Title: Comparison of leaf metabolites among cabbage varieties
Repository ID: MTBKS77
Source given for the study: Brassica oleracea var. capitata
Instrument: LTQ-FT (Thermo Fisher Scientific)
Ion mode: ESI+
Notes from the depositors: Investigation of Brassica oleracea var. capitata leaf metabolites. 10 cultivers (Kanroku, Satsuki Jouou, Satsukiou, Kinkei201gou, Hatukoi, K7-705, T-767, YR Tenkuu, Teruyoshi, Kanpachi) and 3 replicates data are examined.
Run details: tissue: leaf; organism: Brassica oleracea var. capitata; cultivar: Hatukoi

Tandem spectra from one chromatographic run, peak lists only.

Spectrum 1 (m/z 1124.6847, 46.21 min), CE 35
994.5996 (6) 995.6874 (6) 1037.6970 (3)
1038.6675 (3) 1065.6755 (95) 1066.6365 (100)
1095.5781 (3) 1096.6555 (4) 1105.6624 (20)
1106.6438 (23)

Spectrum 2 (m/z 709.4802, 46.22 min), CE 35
327.2629 (2) 384.6564 (3) 449.2626 (4)
486.2299 (2) 505.5764 (2) 533.6943 (2)
596.4843 (27) 597.5543 (100) 614.4443 (4)
686.8836 (2) 691.5926 (5)

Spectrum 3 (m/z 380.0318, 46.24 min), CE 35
311.9316 (100)

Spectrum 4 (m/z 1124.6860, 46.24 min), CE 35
863.4026 (2) 994.6401 (9) 995.7163 (5)
1037.6854 (4) 1038.7917 (3) 1065.6392 (100)
1066.6279 (82) 1095.6663 (4) 1096.7571 (4)
1105.6667 (23) 1106.6285 (22)

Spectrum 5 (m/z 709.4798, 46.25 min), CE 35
318.2310 (3) 467.1408 (2) 508.9534 (3)
521.7830 (2) 522.4431 (3) 529.8101 (3)
575.9902 (5) 579.4916 (4) 595.5458 (3)
596.7342 (16) 597.5641 (100) 611.6724 (4)
614.4846 (2) 638.5951 (3) 677.2869 (4)
683.1573 (2) 691.5319 (9)

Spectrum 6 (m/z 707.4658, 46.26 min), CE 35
521.6373 (2) 539.6163 (2) 577.6254 (3)
595.4529 (100) 613.4877 (6) 689.5175 (3)

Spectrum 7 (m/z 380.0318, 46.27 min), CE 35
311.9795 (100)

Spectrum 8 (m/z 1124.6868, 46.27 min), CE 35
994.5199 (5) 995.6299 (6) 1037.6555 (3)
1038.7148 (4) 1065.6100 (67) 1066.6128 (100)
1067.6063 (2) 1095.6517 (3) 1096.6702 (3)
1105.6415 (14) 1106.6660 (24)

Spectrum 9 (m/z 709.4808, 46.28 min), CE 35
596.5544 (12) 597.4725 (100)

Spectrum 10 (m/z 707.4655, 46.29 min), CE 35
315.2766 (2) 408.7595 (2) 429.0225 (2)
447.4176 (2) 521.3152 (2) 539.6218 (2)
573.5201 (2) 577.4533 (5) 595.4467 (100)
609.5398 (3) 613.6196 (7) 636.3828 (4)
689.5693 (5)

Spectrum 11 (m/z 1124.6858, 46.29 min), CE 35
863.5396 (3) 898.6068 (2) 994.5902 (8)
995.7102 (8) 1037.6637 (3) 1038.7037 (4)
1065.6370 (97) 1066.6069 (100) 1095.6431 (4)
1096.7693 (3) 1105.6743 (22) 1106.6697 (26)

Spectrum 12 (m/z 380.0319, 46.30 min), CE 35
311.9037 (100)

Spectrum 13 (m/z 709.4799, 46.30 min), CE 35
523.3453 (3) 579.4416 (2) 595.4720 (3)
597.0314 (38) 597.6441 (100) 611.4249 (5)
691.5401 (3)

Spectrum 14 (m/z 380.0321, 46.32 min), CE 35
311.9013 (100)

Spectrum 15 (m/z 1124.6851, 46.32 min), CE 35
864.6301 (2) 994.6010 (7) 995.7162 (6)
1037.6731 (3) 1038.6804 (4) 1065.6488 (72)
1066.5913 (100) 1095.6255 (4) 1096.6892 (4)
1105.6597 (16) 1106.6133 (26)

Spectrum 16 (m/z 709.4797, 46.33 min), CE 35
579.4443 (3) 597.4203 (100) 691.5076 (2)

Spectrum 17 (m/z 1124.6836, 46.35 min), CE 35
994.6067 (7) 995.6382 (6) 1037.5908 (3)
1038.6306 (4) 1065.6519 (76) 1066.6096 (100)
1095.6067 (3) 1096.6934 (4) 1105.6707 (17)
1106.6606 (23)

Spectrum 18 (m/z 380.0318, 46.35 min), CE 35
311.8757 (100)

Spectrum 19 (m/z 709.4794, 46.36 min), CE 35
353.7298 (3) 394.3425 (3) 397.0480 (2)
452.2240 (3) 505.4904 (2) 510.2244 (2)
575.5584 (4) 595.7021 (4) 597.0392 (56)
597.6814 (100) 611.1837 (6) 611.7890 (3)
614.4865 (3) 615.5028 (6) 620.3190 (4)
626.4723 (2) 678.6152 (4) 691.2044 (5)

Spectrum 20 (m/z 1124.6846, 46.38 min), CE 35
863.4451 (2) 898.4927 (2) 994.6140 (8)
995.6799 (6) 1037.6781 (5) 1038.6943 (4)
1065.6216 (100) 1066.6107 (95) 1095.5720 (4)
1096.6339 (3) 1105.6663 (24) 1106.7200 (24)

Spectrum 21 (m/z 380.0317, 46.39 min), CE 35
311.9415 (100)

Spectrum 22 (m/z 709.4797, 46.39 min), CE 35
596.6859 (19) 597.4769 (100)

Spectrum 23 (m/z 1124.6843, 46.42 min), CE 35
864.5938 (3) 994.6438 (5) 995.6956 (7)
1037.6787 (2) 1038.6670 (3) 1065.6147 (51)
1066.6213 (100) 1095.7454 (2) 1096.6199 (3)
1105.6401 (13) 1106.6108 (23)

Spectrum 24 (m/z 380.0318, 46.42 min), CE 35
311.9358 (100)

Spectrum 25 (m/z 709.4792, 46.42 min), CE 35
579.3788 (5) 595.7783 (3) 596.7328 (17)
597.4874 (100) 691.1835 (4)

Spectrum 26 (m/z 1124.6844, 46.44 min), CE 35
863.5651 (2) 994.5923 (7) 995.5911 (7)
1037.6451 (3) 1038.6160 (5) 1065.7592 (100)
1066.6754 (89) 1095.5671 (3) 1096.6151 (4)
1105.6493 (20) 1106.5979 (25)

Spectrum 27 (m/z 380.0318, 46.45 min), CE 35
311.9579 (100)

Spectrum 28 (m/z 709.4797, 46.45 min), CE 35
595.8549 (3) 596.6969 (23) 597.6032 (100)
691.4410 (5)

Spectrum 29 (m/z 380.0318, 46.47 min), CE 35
311.9861 (100)

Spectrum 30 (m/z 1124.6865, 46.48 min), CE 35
994.5737 (4) 995.7080 (6) 1038.6182 (3)
1065.6343 (59) 1066.6361 (100) 1096.6595 (3)
1105.6488 (13) 1106.5948 (24)
